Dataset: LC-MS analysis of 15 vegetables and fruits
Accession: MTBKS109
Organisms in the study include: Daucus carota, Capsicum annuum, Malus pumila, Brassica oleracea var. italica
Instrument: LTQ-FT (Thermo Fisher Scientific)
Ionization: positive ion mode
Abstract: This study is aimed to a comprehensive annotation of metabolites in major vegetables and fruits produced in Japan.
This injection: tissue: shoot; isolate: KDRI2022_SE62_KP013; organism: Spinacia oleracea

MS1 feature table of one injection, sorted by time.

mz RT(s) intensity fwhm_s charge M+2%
505.291 5450 1.4e5 28 1 -
534.296 5450 1.1e5 69 - -
964.823 5450 2.0e4 106 - -
617.423 5450 1.4e4 57 - -
523.300 5456 1.7e4 59 - -
625.266 5470 2.0e4 24 - -
641.258 5470 1.8e4 29 - -
282.279 5476 7.2e4 29 1 -
437.374 5476 2.1e4 25 - -
589.462 5480 1.9e4 25 - -
277.180 5480 1.7e4 25 - -
277.216 5480 1.5e4 25 - -
1043.703 5485 7.7e4 35 1 19
560.311 5485 3.9e4 44 1 -
834.642 5490 2.4e4 39 1 -
600.329 5490 1.6e4 39 - -
962.239 5490 1.4e4 170 - -
515.321 5495 9.2e4 25 1 -
550.358 5495 3.2e4 20 - -
623.250 5495 2.2e4 34 - -
533.330 5495 2.2e4 20 - -
357.300 5495 2.2e4 25 - -
571.289 5495 1.4e4 20 - -
679.345 5500 2.2e4 24 - -
510.363 5505 4.9e4 36 1 -
331.284 5505 4.5e4 27 1 -
531.293 5505 4.4e4 36 1 -
658.416 5505 2.5e4 27 1 -
613.697 5505 1.4e4 40 - -
680.403 5510 3.0e4 21 1 -
376.287 5512 1.7e4 21 1 -
618.427 5514 1.5e5 27 1 11
583.415 5514 4.9e4 21 1 -
601.424 5514 4.6e4 21 1 -
617.420 5514 1.9e4 31 - -
651.425 5514 1.8e4 21 - -
635.430 5514 1.4e4 27 - -
660.424 5517 2.9e4 31 1 -
599.410 5517 2.2e4 27 1 -
437.253 5521 6.3e4 24 1 -
282.279 5526 7.2e4 30 1 -
749.538 5526 1.4e4 21 - -
364.284 5536 1.5e4 21 - -
511.303 5539 1.4e4 141 - -
523.229 5543 1.8e4 50 1 -
536.265 5547 2.2e4 22 - -
502.302 5547 1.9e4 58 - -
505.223 5551 2.2e4 22 - -
467.264 5551 1.8e4 69 - -
322.274 5561 7.0e4 29 1 -
608.264 5571 8.8e4 24 - -
647.227 5575 2.6e4 28 - -
747.085 5579 1.5e4 40 - -
541.374 5586 2.9e4 28 1 -
842.564 5589 2.4e4 55 1 -
634.362 5589 1.7e4 24 - -
863.493 5594 2.2e4 51 1 17
550.358 5607 2.2e4 29 - -
357.300 5609 1.7e4 31 - -
515.321 5609 1.6e4 20 - -
810.569 5615 1.9e4 37 1 -
557.308 5619 1.8e4 37 1 -
536.379 5623 1.7e4 37 1 -
354.319 5626 2.5e4 401 - -
607.255 5631 7.8e4 26 1 -
328.274 5634 3.1e4 801 - -
623.250 5636 1.4e5 27 1 -
766.531 5636 3.8e4 38 1 -
666.604 5645 1.2e5 49 1 19
643.588 5645 7.1e4 49 1 15
625.264 5645 4.4e4 31 1 -
251.200 5645 4.0e4 27 1 -
624.389 5645 3.9e4 34 1 -
563.486 5645 3.3e4 30 1 -
657.411 5645 1.6e4 30 1 -
617.420 5649 1.3e5 41 - -
635.430 5649 1.1e5 45 1 10
599.408 5649 5.1e4 41 - -
563.297 5649 3.1e4 24 1 -
653.582 5649 2.9e4 37 1 -
673.384 5649 2.6e4 27 1 -
986.606 5649 2.1e4 42 1 -
657.416 5649 1.6e4 43 - -
583.413 5653 6.3e4 24 - -
601.424 5653 4.0e4 27 1 -
542.369 5653 3.6e4 24 1 -
423.274 5653 1.9e4 27 - -
565.406 5653 1.4e4 27 - -
722.504 5657 6.2e4 35 1 -
743.429 5660 1.4e4 23 - -
693.361 5672 5.5e4 25 1 -
677.386 5672 1.7e4 18 - -
672.432 5675 1.2e5 22 1 -
375.253 5675 1.9e4 22 - -
678.478 5679 9.2e4 40 1 14
817.450 5679 2.5e4 29 1 -
796.523 5679 2.1e4 40 - -
699.403 5682 1.6e4 37 1 -
560.311 5693 6.1e4 84 1 -
634.455 5700 1.0e5 42 - -
